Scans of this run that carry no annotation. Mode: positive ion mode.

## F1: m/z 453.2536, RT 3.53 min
Tall: 86.0974 102.0558 157.0630 200.1427 216.1008 253.1694 288.2070 305.1660 322.1921 435.2787

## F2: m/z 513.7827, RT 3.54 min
Tall: 136.0770 156.0789 217.1365
Medium: 155.0834 183.1521 235.1471 337.2285 365.2230 366.2215 423.2415

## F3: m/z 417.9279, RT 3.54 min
Tall: 129.1035 136.0772 183.1516
Medium: 70.0660 86.0973 188.0727 205.1005 230.1542 239.1535 256.1717

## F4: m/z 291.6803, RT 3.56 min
Tall: 120.0829
Medium: 103.0559 112.0888 185.1074 253.1713
Short: 70.0664 121.0860 194.1213 211.1486 259.1609

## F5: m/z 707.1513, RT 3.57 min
Tall: 120.0828 129.1043 166.0897 226.1233 237.1285
Medium: 216.1026 216.1388 354.2214 530.3052 643.3912

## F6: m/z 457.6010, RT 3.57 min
Tall: 86.0982 110.0723 120.0837 129.1046 136.0767 231.1289 288.2086 322.1947 435.2810
Medium: 305.1682

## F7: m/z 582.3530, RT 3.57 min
Tall: 582.3527
Medium: 120.0830 253.1714 270.1982 435.2813
Short: 129.1046 185.1071 263.1441 313.1622 452.2398

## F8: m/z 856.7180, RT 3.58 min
Tall: 86.0980 199.1112 203.0894 459.2560
Medium: 171.1156 181.1008 261.1500 707.7321 708.0663 845.4415

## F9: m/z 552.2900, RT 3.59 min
Tall: 136.0790 299.1476
Medium: 110.0740 182.0861 183.1542 211.1500 231.1306 327.1436 435.2838 519.3299

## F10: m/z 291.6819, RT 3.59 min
Tall: 120.0831
Medium: 103.0558 112.0896 121.0875 253.1733
Short: 153.0213 185.1093 194.1227 215.0765 259.1607

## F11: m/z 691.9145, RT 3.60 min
Tall: 355.1720 519.3294 549.6624 549.9965 646.9075 647.4084 662.4172
Medium: 129.1049 226.1241 550.3315

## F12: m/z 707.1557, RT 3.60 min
Tall: 120.0836 129.1050 166.0904 226.1254 237.1300 354.2235 643.3954
Medium: 216.1039 216.1402 530.3078

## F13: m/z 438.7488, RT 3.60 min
Tall: 188.0751
Medium: 84.0827 129.1044 136.0787 146.0639 159.0954 183.1530 189.0792
Short: 181.1377 205.1027

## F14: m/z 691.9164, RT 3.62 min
Tall: 226.1249 519.3312 549.6638 549.9985 646.9088 647.4111 662.4183
Medium: 355.1719 550.3324 583.0215

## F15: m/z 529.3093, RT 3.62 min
Tall: 120.0841 129.1057 136.0796 182.0869
Medium: 165.0593 183.1547 244.1366 247.1152 292.1388 293.1234

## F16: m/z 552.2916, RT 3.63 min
Tall: 86.0987 110.0742 226.1257 231.1313 244.1003 251.1636 422.2777 435.2852 491.3358 519.3315

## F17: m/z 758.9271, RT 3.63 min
Tall: 120.0839 166.0911 169.1386 173.1333 197.1342 237.1309 326.1814 344.1932 758.9291
Medium: 226.1254

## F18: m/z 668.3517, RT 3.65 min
Tall: 227.1101 358.2096
Medium: 136.0797 199.1142 243.1420 283.1536 359.2125
Short: 120.0841 228.1131 261.1528

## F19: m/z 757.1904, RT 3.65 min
Tall: 120.0840 166.0913 173.1338 237.1312
Medium: 201.1300 226.1260 354.2253 425.2658 730.4346 732.4549

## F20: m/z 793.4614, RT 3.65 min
Tall: 292.1387 293.1241 310.1504 520.2933 793.4596
Medium: 120.0842 129.1056 183.1550 339.2141 591.3331

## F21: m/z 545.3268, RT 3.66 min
Tall: 159.0967 315.1558
Medium: 160.0994 170.0655 187.0929 204.1199 215.1247 298.1288
Short: 200.1460 287.1600

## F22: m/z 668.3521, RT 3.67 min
Tall: 227.1102 358.2098
Medium: 120.0842 136.0797 199.1142 243.1420 261.1527 283.1538 359.2127
Short: 228.1130

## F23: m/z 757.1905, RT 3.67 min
Tall: 120.0840 166.0915 173.1340 237.1312
Medium: 129.1058 201.1304 226.1257 354.2253 730.4327 732.4561

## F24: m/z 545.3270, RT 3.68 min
Tall: 159.0965
Medium: 160.0999 170.0654 187.0926 204.1199 215.1248 298.1290 315.1557
Short: 130.0687 217.1403

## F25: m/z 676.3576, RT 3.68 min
Tall: 136.0797
Medium: 120.0841 157.1383 185.1344 283.1534 311.1502 329.1606 348.2033
Short: 137.0829 182.0870

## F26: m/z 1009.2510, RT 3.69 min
Tall: 781.9908 1009.2505
Medium: 226.1249 354.2252 358.2091 524.3365 732.4566 732.9590 782.4936 843.5237

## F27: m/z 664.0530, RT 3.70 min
Tall: 227.1089 358.2080
Medium: 120.0835 136.0788 199.1132 243.1405 261.1522 283.1515
Short: 185.1698 359.2105

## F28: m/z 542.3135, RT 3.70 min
Tall: 120.0835 217.1398 219.1549 227.1090
Medium: 129.1056 169.1017 199.1130 245.1340 247.1507 326.1799

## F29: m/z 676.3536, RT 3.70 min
Tall: 136.0789 182.0857
Medium: 86.0986 120.0836 129.1047 165.0586 185.1336 226.1243 283.1507 329.1591

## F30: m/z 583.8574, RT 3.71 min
Tall: 129.1050
Medium: 86.0987 110.0752 120.0842 136.0778 226.1288 226.1594 256.1553 284.1474 550.3544

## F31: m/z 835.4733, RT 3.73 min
Tall: 136.0778 334.1831 835.4731
Medium: 243.1390 260.1657 371.2000 389.2113 463.2288 576.3148 704.3753

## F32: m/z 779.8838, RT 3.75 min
Tall: 350.1753
Medium: 136.0767 157.0982 166.0879 185.0939 235.1467 253.1212 263.1420 351.1785 497.2778

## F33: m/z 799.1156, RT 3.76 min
Tall: 166.0876 169.1350 185.1665 197.1308 213.1615 226.1204 237.1257 279.1367 354.2177 524.3240

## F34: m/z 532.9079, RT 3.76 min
Tall: 136.0760
Medium: 120.0816 137.0790 183.1507 235.1467 399.6819
Short: 400.1824 421.6928 435.6736 457.6892

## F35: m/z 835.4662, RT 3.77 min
Tall: 86.0973 136.0770 229.1212 243.1377 334.1806 358.1636 598.3023 719.3652 835.4650
Medium: 576.3087

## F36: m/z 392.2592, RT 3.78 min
Tall: 120.0816
Medium: 86.0970 233.1673
Short: 121.0847 245.1887

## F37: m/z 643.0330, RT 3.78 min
Tall: 136.0764 249.1621
Medium: 155.0830 175.1205 183.1506 211.1466 268.1680 351.2056 464.7590 530.3475

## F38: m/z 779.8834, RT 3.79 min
Tall: 233.1673 261.1624
Medium: 120.0813 234.1704 245.1885 350.1749 392.2589
Short: 136.0762 262.1652 393.2618

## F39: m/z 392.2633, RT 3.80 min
Tall: 120.0827
Medium: 86.0979 233.1698
Short: 121.0859 245.1909

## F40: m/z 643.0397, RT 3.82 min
Tall: 129.1045 136.0781
Medium: 84.0821 86.0976 226.1241 226.1593 242.1551 243.1399 249.1639 389.1934

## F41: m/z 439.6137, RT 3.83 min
Tall: 120.0829 129.1049 177.0578
Medium: 84.0823 86.0983 121.0874 145.0317 166.0896 229.0987 342.1843

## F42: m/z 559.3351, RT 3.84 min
Tall: 136.0788 144.0832 171.0955 185.1704 266.1195 327.1518
Medium: 86.0979 129.1051 184.0765 200.1437

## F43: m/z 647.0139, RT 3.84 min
Tall: 84.0463 86.0979 129.1048 132.1051 136.0795 159.0941 226.1245 243.1398
Medium: 197.1334 242.1556

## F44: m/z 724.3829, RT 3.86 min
Tall: 169.1361 197.1319 233.1539 326.1772
Medium: 86.0977 215.1429 327.1786 475.2275 542.7607 543.2628

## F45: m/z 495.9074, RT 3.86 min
Tall: 70.0661 169.1360
Medium: 120.0822 197.1315 201.1275 217.1373 326.1766 343.6604 394.1589 449.6757

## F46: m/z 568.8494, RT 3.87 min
Tall: 136.0768 339.2096 405.2581
Medium: 86.0977 101.0724 129.1033 183.1528 211.1479 502.2775 502.3098

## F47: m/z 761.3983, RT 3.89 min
Tall: 269.1088 323.1734 380.1740 392.1955 410.2061 485.2435 640.3707 673.3462 682.3551 747.8748

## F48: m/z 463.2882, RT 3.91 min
Tall: 120.0792 191.1161
Medium: 86.0954 192.1192 219.1109 233.1627 245.1841
Short: 121.0825 220.1139

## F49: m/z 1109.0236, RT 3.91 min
Tall: 415.2310 950.9516 951.4529 1109.0242
Medium: 183.1473 211.1422 212.1010 416.2342 845.4041 951.9541

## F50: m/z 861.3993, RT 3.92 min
Tall: 327.1316 350.1684
Medium: 136.0739 185.0905 253.1163 299.1366 351.1718 426.1993
Short: 157.0952 328.1350

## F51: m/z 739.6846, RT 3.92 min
Tall: 188.0689 205.0952 212.1011
Medium: 146.0585 159.0899 183.1474 189.0723 203.0641 211.1421 415.2318

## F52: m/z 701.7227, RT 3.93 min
Tall: 199.1785 227.1731
Medium: 86.0953 129.1004 159.0891 188.0690 200.1808 201.1224 205.0962 230.1106

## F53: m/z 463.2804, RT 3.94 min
Tall: 120.0771 191.1129
Medium: 86.0939 192.1158 219.1071 245.1796
Short: 121.0805 220.1100 233.1587

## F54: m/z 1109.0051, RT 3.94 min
Tall: 415.2240 950.9355 951.4374 1109.0054
Medium: 183.1445 211.1387 212.0976 416.2275 845.3903 951.9377

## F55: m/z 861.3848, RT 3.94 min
Tall: 327.1261 350.1627
Medium: 136.0718 185.0869 253.1122 299.1321 328.1287 351.1659 426.1918
Short: 157.0928

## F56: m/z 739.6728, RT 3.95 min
Tall: 188.0655 212.0975
Medium: 86.0938 159.0870 183.1451 189.0686 203.0612 205.0920 211.1385 415.2222

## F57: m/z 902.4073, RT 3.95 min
Tall: 358.1885 382.1672
Medium: 120.0774 207.1075 227.0964 235.1017 359.1917 383.1705 521.2479 640.3516

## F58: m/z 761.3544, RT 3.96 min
Tall: 120.0738 269.0934 295.1246 323.1553 380.1529 392.1731 485.2162 640.3327 673.3083 682.3159

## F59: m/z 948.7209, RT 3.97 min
Tall: 136.0680 147.0690 233.1160 261.1104 292.1147 424.1643 699.3457 699.8454 928.4782 937.4709

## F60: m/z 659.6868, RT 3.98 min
Tall: 129.0950 159.0832 439.7235
Medium: 130.0574 200.1289 231.1586 440.2248 496.2625 539.2862 595.8246

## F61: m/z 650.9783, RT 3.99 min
Tall: 120.0728 219.1356 247.1290
Medium: 141.0927 169.0865 199.0952 217.1202 227.0883 245.1134 326.1513

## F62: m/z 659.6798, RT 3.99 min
Tall: 129.0936 159.0814 439.7195
Medium: 130.0565 200.1269 231.1557 440.2208 496.2568 539.2781 595.8168

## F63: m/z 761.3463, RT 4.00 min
Tall: 269.0893 323.1512 380.1488 392.1686 397.1420 410.1783 485.2101 640.3274 673.3004 682.3071

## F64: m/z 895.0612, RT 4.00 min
Tall: 323.1513 392.1685 640.3271
Medium: 395.2046 410.1782 491.2312 526.2377 641.3292 685.7819 883.3834

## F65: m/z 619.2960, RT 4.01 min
Tall: 120.0728 219.1357 227.0885 247.1287
Medium: 217.1202 220.1383 245.1134 326.1514 351.1815 460.7193

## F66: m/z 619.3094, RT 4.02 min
Tall: 120.0752 219.1400 227.0933 247.1338
Medium: 204.1257 217.1246 220.1430 245.1181 326.1575 351.1884

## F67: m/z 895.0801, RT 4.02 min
Tall: 323.1584 392.1771 410.1872 640.3406
Medium: 395.2124 491.2420 526.2493 601.3101 641.3435 685.7968

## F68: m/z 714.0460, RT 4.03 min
Tall: 129.0963 159.0847 620.8184 677.3575
Medium: 130.0591 200.1307 298.1060 315.1318 621.3193 677.8580

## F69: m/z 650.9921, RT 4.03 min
Tall: 120.0756 219.1396 227.0937
Medium: 129.0963 169.0899 199.0978 217.1254 245.1182 247.1342 326.1579

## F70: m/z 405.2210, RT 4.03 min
Tall: 120.0755 200.1303 253.1558
Medium: 86.0932 141.0955 155.1113 166.0802 185.0938 259.1466 270.1817

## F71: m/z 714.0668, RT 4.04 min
Tall: 129.1001 159.0891
Medium: 130.0627 136.0738 200.1375 315.1410 620.8366 621.3374 677.3775 677.8777

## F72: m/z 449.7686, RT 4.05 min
Tall: 120.0787 130.0477 147.0735 171.1466 195.1103 199.1415 217.1304 245.1247 342.1779
Medium: 427.2661

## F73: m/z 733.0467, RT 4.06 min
Tall: 279.1303
Medium: 86.0948 120.0788 129.1003 136.0732 233.1260 280.1344 292.1256 442.1922
Short: 261.1194

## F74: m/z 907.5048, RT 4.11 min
Tall: 491.2510 735.3719 905.4785
Medium: 227.1028 326.1717 471.2248 492.2541 570.2926 736.3757 740.3986

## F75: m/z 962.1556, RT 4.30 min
Tall: 219.1334 323.1711 392.1926 410.2035 491.2630 685.8210 840.4826 948.9572
Medium: 509.2715 948.4554

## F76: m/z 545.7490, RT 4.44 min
Tall: 399.6779 400.1797
Medium: 120.0793 335.1572 358.1591 413.6747 414.1772 422.6797 472.2148 545.7479

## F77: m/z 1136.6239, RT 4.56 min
Tall: 601.3344
Medium: 455.2647 602.3377
Short: 147.0754 260.1599 342.1810 603.3397 638.3511 700.4041 1032.6104

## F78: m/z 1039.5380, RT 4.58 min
Tall: 323.1725 392.1928 410.2042 428.2144 640.3669
Medium: 120.0797 340.1614 395.2287 491.2603 641.3699

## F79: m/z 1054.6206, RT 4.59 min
Tall: 647.3391 1054.6204
Medium: 136.0748 227.1751 292.1290 421.1717 441.3067 518.2972 534.2553 648.3429

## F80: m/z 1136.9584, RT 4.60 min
Tall: 601.3339
Medium: 342.1813 455.2647 602.3369 1032.6101
Short: 147.0753 260.1599 504.2817 638.3502 700.4011

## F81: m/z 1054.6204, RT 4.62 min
Tall: 647.3390 1054.6205
Medium: 136.0748 227.1748 292.1288 421.1717 441.3069 518.2974 534.2551 648.3425

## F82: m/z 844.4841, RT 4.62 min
Tall: 187.1436 211.1437 215.1387 342.2386
Medium: 183.1489 245.1855 316.1865 343.2415 431.2132 844.4836

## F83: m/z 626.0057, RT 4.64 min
Tall: 623.0303
Medium: 188.0696 205.0960 292.1297 622.0272 624.0332
Short: 189.0782 211.1442 217.0807 541.0074

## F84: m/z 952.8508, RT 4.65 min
Tall: 227.1032 326.1703 453.2454 475.2210 583.3221 584.3254 638.3483 767.4034
Medium: 340.1616 455.2678

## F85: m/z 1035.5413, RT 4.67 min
Tall: 392.1927 640.3657
Medium: 120.0798 323.1711 395.2292 410.2034 491.2606 526.2688 543.3127 641.3691

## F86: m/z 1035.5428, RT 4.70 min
Tall: 392.1930 640.3661
Medium: 120.0800 323.1713 395.2287 410.2035 491.2614 526.2703 641.3682 942.8224

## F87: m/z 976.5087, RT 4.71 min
Tall: 136.0748 217.1331 235.1436 245.1282 263.1389 340.1618 475.2220 710.0339
Medium: 709.6999 910.9745

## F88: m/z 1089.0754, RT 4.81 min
Tall: 392.1930 640.3663
Medium: 120.0802 187.1434 323.1714 395.2298 410.2038 491.2613 526.2712 641.3688

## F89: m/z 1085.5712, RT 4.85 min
Tall: 323.1719 392.1928 410.2027 491.2619 640.3673
Medium: 187.1438 395.2281 526.2692 641.3675 840.4821

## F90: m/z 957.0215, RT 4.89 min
Tall: 227.1037 326.1714 340.1620 475.2227 583.3239 638.3523
Medium: 226.1178 453.2459 455.2635 584.3272

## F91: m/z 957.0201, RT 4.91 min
Tall: 227.1025 326.1713 340.1612 475.2219 583.3235 638.3505
Medium: 226.1184 453.2454 455.2636 584.3267

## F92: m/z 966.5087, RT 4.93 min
Tall: 217.1329 226.1188 227.1026 235.1443 263.1390 326.1713 340.1625 453.2466 475.2221 583.3230

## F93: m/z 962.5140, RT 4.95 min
Tall: 217.1323 226.1177 227.1019 245.1282 263.1384 326.1704 340.1626 365.2182 475.2197 583.3215

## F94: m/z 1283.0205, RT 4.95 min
Tall: 326.1723 475.2228 583.3242
Medium: 227.1024 457.2639 476.2256 638.3488 1056.0651 1056.5673 1057.5430

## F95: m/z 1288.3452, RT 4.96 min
Tall: 475.2215
Medium: 217.1335 227.1029 245.1279 263.1382 326.1717 476.2246 583.3255 1057.5374 1288.3354

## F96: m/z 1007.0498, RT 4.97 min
Tall: 227.1028 300.1918 326.1711 340.1617 475.2215 583.3234 638.3505
Medium: 201.1225 455.2662 584.3272

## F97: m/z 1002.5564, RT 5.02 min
Tall: 227.1027 300.1917 326.1721 340.1607 457.2656 583.3220 638.3503
Medium: 120.0787 226.1181 584.3223

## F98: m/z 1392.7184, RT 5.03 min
Tall: 326.1710 640.3661
Medium: 169.1329 197.1284 410.2043 641.3701 1392.7175
Short: 327.1764 491.2610 509.2700

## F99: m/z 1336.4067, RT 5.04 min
Tall: 457.2657 583.3239
Medium: 227.1028 326.1704 458.2694 584.3254 638.3507 1032.6085 1039.5815 1040.5873

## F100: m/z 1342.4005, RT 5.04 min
Tall: 227.1024 326.1721 457.2664 475.2217 583.3246
Medium: 458.2698 638.3536 1032.6039 1039.5834 1057.5447

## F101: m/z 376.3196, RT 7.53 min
Tall: 337.2051
Medium: 112.0274 131.0009 149.0111 167.0223 263.2363 319.1932 338.2088 355.2156 376.3191

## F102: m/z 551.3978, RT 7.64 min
Tall: 337.2049 374.2578 374.7602
Medium: 149.0112 197.1201 206.1250 243.1424 338.2076 355.2137 375.2616

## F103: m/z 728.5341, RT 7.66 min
Tall: 374.2580 377.2663
Medium: 374.7595 378.2704
Short: 206.1241 243.1415 337.2051 375.2600

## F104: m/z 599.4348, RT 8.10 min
Tall: 337.2059
Medium: 319.1946 338.2082 355.2173
Short: 320.2013

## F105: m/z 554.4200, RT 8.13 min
Tall: 339.2204 376.2726 376.7755
Medium: 112.0273 207.1328 223.0480 244.1503 340.2285 357.2289 377.2761

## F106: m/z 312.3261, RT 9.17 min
Tall: 312.3272
Medium: 88.0752
Short: 102.0915

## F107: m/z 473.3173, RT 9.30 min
Tall: 305.1298 361.1932
Medium: 249.0658 362.1959 417.2572
Short: 306.1327 418.2575

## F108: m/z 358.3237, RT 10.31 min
Tall: 219.1744
Medium: 203.1429 220.1793 273.2213
Short: 161.0898 163.1087 205.1577 217.1614 341.2856 343.3003

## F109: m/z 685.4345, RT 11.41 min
Tall: 685.4368

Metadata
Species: Mus musculus
MS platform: impact
Method: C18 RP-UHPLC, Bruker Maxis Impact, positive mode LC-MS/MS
